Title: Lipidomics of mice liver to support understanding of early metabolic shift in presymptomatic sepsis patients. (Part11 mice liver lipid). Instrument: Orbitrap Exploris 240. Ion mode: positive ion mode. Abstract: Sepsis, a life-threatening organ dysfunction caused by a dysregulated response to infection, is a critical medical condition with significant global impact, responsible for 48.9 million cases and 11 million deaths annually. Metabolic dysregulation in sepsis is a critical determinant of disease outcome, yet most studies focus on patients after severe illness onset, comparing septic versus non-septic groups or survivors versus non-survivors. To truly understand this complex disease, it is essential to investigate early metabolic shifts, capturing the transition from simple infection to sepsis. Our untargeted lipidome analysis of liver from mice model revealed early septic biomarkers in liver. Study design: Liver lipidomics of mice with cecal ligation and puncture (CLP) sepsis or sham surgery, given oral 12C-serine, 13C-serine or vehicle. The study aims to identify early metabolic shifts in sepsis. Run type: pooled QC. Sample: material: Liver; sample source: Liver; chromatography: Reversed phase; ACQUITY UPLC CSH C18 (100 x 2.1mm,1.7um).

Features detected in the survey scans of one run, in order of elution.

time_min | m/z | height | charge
13.50 | 1009.156 | 3.4e5 | -
13.50 | 767.288 | 2.9e5 | -
13.50 | 1136.439 | 2.8e5 | -
13.50 | 1125.434 | 2.7e5 | -
13.50 | 800.314 | 2.4e5 | -
13.50 | 1125.234 | 2.1e5 | -
13.50 | 940.368 | 2.1e5 | -
13.50 | 901.837 | 2.0e5 | -
13.50 | 1125.032 | 2.0e5 | -
13.50 | 1387.272 | 1.9e5 | -
13.51 | 911.345 | 2.9e5 | -
13.51 | 833.616 | 2.5e5 | -
13.52 | 548.504 | 1.9e6 | 1
13.52 | 569.434 | 6.8e5 | 1
13.52 | 950.206 | 3.7e5 | -
13.52 | 782.607 | 2.8e5 | -
13.52 | 1148.251 | 2.3e5 | -
13.52 | 512.415 | 2.2e5 | -
13.52 | 278.893 | 2.2e5 | -
13.52 | 950.040 | 2.2e5 | 3
13.52 | 1137.043 | 2.0e5 | -
13.53 | 576.535 | 5.7e5 | 1
13.53 | 824.655 | 4.8e5 | -
13.53 | 862.288 | 3.8e5 | 1
13.53 | 590.551 | 3.5e5 | 1
13.53 | 1159.858 | 3.2e5 | -
13.53 | 475.415 | 2.8e5 | -
13.53 | 969.732 | 2.7e5 | -
13.53 | 624.556 | 2.5e5 | -
13.53 | 999.291 | 2.2e5 | -
13.53 | 1160.060 | 2.1e5 | -
13.53 | 629.512 | 2.1e5 | -
13.53 | 998.292 | 2.0e5 | -
13.53 | 848.674 | 2.0e5 | -
13.53 | 959.712 | 2.0e5 | -
13.53 | 1148.449 | 1.8e5 | -
13.53 | 1183.075 | 1.7e5 | -
13.54 | 952.301 | 1.1e6 | 1
13.54 | 980.333 | 6.0e5 | -
13.54 | 981.333 | 5.9e5 | 1
